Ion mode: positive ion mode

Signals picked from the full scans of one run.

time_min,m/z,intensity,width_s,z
16.13,115.091,2.2e1,2,-
16.14,556.569,7.4e1,3,-
16.15,567.580,1.1e2,3,-
16.15,652.668,1.1e2,3,-
16.15,182.985,4.1e1,4,-
16.15,362.939,3.7e1,5,-
16.16,565.560,1.2e2,7,-
16.16,537.528,9.1e1,7,-
16.17,653.718,4.8e1,5,-
16.17,496.554,3.2e1,6,-
16.18,726.737,3.5e1,5,-
16.18,129.997,3.2e1,10,-
16.18,672.649,9.3e1,6,-
16.18,532.489,7.5e1,6,-
16.18,265.973,4.8e1,4,-
16.18,492.465,4.6e1,5,-
16.19,584.588,8.1e1,7,-
16.19,694.705,7.4e1,4,-
16.19,738.778,2.8e1,6,-
16.20,553.557,1.0e2,2,-
16.20,603.590,8.1e1,4,-
16.20,430.920,7.7e1,12,-
16.20,543.565,2.6e1,3,-
16.21,560.523,1.2e2,14,-
16.21,184.994,9.7e1,4,-
16.21,111.522,5.2e1,6,-
16.21,691.678,4.9e1,3,-
16.23,686.673,8.3e1,8,-
16.23,110.020,4.1e1,5,-
16.23,365.102,1.9e1,4,-
16.24,593.586,1.2e2,6,-
16.24,567.577,1.1e2,6,-
16.24,537.513,7.2e1,6,-
16.24,182.988,3.6e1,4,-
16.24,565.570,1.0e2,5,-
16.24,570.567,7.9e1,3,-
16.24,494.474,7.3e1,8,-
16.24,756.734,2.5e1,5,-
16.25,525.521,6.9e1,4,-
16.25,584.495,4.2e1,4,-
16.25,748.757,3.4e1,6,-
16.25,110.024,3.0e1,7,-
16.26,103.961,3.0e1,6,-
16.26,141.001,2.7e1,3,-
16.27,595.598,1.1e2,4,-
16.27,556.586,7.6e1,4,-
16.27,136.024,1.9e1,3,-
16.28,577.565,1.0e2,7,-
16.28,184.991,1.0e2,3,-
16.28,549.514,8.1e1,4,-
16.28,566.902,4.9e1,4,-
16.28,749.783,2.2e1,6,-
16.29,265.968,6.0e1,6,-
16.29,690.683,9.8e1,4,-
16.29,730.705,4.6e1,5,-
16.30,628.602,1.1e2,6,-
16.30,556.575,8.7e1,5,-
16.30,647.634,8.2e1,3,-
16.31,609.623,9.8e1,5,-
16.31,544.488,4.6e1,6,-
16.31,111.527,3.3e1,10,-
16.32,551.543,9.6e1,5,-
16.32,565.557,9.2e1,6,-
16.32,507.484,4.0e1,5,-
16.33,570.577,9.7e1,4,-
16.33,545.481,3.9e1,5,-
16.33,541.527,3.8e1,4,-
16.33,733.676,2.8e1,6,-
16.33,599.469,1.9e1,4,-
16.34,511.509,4.4e1,7,-
16.34,111.521,2.6e1,4,-
16.34,136.028,2.2e1,7,-
16.35,728.723,4.6e1,5,-
16.35,140.998,2.4e1,4,-
16.35,581.595,1.2e2,10,-
16.35,500.488,2.8e1,6,-
16.36,674.664,1.2e2,5,-
16.37,589.559,9.8e1,3,-
16.37,549.525,7.2e1,6,-
16.37,881.633,4.5e1,3,-
16.37,754.751,3.3e1,4,-
16.37,338.346,3.2e1,5,-
16.38,579.574,1.1e2,5,-
16.38,690.700,9.9e1,4,-
16.38,265.971,7.2e1,4,-
16.38,742.724,3.3e1,3,-
16.39,652.673,1.1e2,5,-
16.39,534.504,1.0e2,5,-
16.39,480.453,5.9e1,4,-
16.39,143.964,4.6e1,6,-
16.39,139.992,2.6e1,4,-
16.39,112.519,1.7e1,5,-
16.40,565.563,1.1e2,4,-
16.40,520.497,9.6e1,17,-
16.40,614.582,9.1e1,4,-
16.40,512.523,8.9e1,6,-
16.40,539.532,8.2e1,3,-
16.40,532.483,7.2e1,6,-
16.40,734.758,4.7e1,5,-
16.40,655.585,4.2e1,8,-
16.40,441.330,4.0e1,4,-
16.40,187.003,2.8e1,7,-
16.40,673.897,2.8e1,6,-
16.41,144.990,1.1e2,4,-
16.41,600.549,9.7e1,5,-
16.41,537.516,6.1e1,2,-
16.42,553.550,9.1e1,4,-
16.42,532.499,8.3e1,5,-
16.42,158.969,7.9e1,10,-
16.42,639.653,6.1e1,5,-
16.44,609.620,1.0e2,4,-
16.44,612.611,7.6e1,6,-
16.44,722.752,3.5e1,4,-
16.45,615.566,6.9e1,3,-
16.45,601.549,6.3e1,4,-
16.45,657.647,5.4e1,3,-
16.45,720.743,4.1e1,4,-
16.46,508.492,8.9e1,10,-
16.46,406.334,8.5e1,3,-
16.46,705.720,4.5e1,2,-
16.46,802.782,3.3e1,4,-
16.47,637.612,7.7e1,5,-
16.47,570.563,6.8e1,3,-
16.47,487.382,4.2e1,5,-
16.47,141.967,3.2e1,3,-
16.47,584.477,2.6e1,7,-
16.48,102.074,2.5e1,4,-
16.49,534.503,9.5e1,3,-
16.49,565.553,9.4e1,4,-
16.49,643.601,5.6e1,4,-
16.49,441.346,3.6e1,4,-
16.49,456.459,2.5e1,4,-
16.50,614.585,1.0e2,4,-
16.50,397.331,8.2e1,5,-
16.50,629.590,6.5e1,6,-
16.50,611.629,5.4e1,5,-
16.50,559.464,3.2e1,5,-
16.51,652.670,1.2e2,5,-
16.51,326.887,3.2e1,5,-
16.51,752.719,3.0e1,7,-
16.51,489.410,2.4e1,4,-
16.51,586.540,7.6e1,6,-
16.51,587.500,5.1e1,5,-
16.51,742.721,4.2e1,7,-
16.52,644.620,1.2e2,9,-
16.52,595.602,1.1e2,5,-
16.52,670.628,7.0e1,6,-
16.52,667.662,5.7e1,4,-
16.52,102.094,3.1e1,4,-
16.52,737.709,2.2e1,5,-
16.53,700.695,8.0e1,6,-
16.54,676.676,1.2e2,8,-
16.54,577.557,1.0e2,5,-
16.55,658.628,1.0e2,10,1
16.55,497.488,4.3e1,7,-
16.55,521.472,3.2e1,4,-
16.56,649.646,8.7e1,7,-
16.56,653.668,6.3e1,4,-
16.56,498.917,6.3e1,5,-
16.56,730.738,5.2e1,6,-
16.57,430.928,1.1e2,4,-
16.57,522.510,1.1e2,20,-
16.57,146.988,6.9e1,11,-
16.57,129.990,3.3e1,4,-
16.57,149.937,2.0e1,4,-
16.57,637.631,9.1e1,3,-
16.57,184.991,4.2e1,6,-
16.58,510.504,9.1e1,6,-
16.58,740.725,3.9e1,5,-
16.58,557.571,3.5e1,5,-
16.59,144.987,1.2e2,11,-
16.59,605.586,1.1e2,10,-
16.59,591.573,9.8e1,6,-
16.59,482.478,5.5e1,8,-
16.59,634.857,3.5e1,4,-
16.60,265.974,9.8e1,7,-
16.61,617.580,1.1e2,4,-
16.61,579.575,1.1e2,4,-
16.61,158.970,1.0e2,13,-
16.61,607.584,1.0e2,4,-
16.61,549.516,6.5e1,4,-
16.61,401.950,3.6e1,3,-
16.62,678.690,9.9e1,4,-
16.62,642.606,8.5e1,9,-
16.62,708.710,6.4e1,4,-
16.62,523.501,4.9e1,3,-
16.62,103.962,2.5e1,5,-
16.62,478.420,2.4e1,4,-
16.62,575.528,7.2e1,5,-
16.62,532.488,6.9e1,5,-
16.62,597.580,6.9e1,4,-
16.62,494.473,5.4e1,5,-
16.62,569.465,3.0e1,5,-
16.63,572.543,7.7e1,3,-
16.63,485.384,5.9e1,5,-
16.63,441.357,5.2e1,4,-
16.64,520.499,6.5e1,6,-
16.64,561.495,5.8e1,5,-
16.65,676.666,1.0e2,4,-
16.65,619.586,1.0e2,6,-
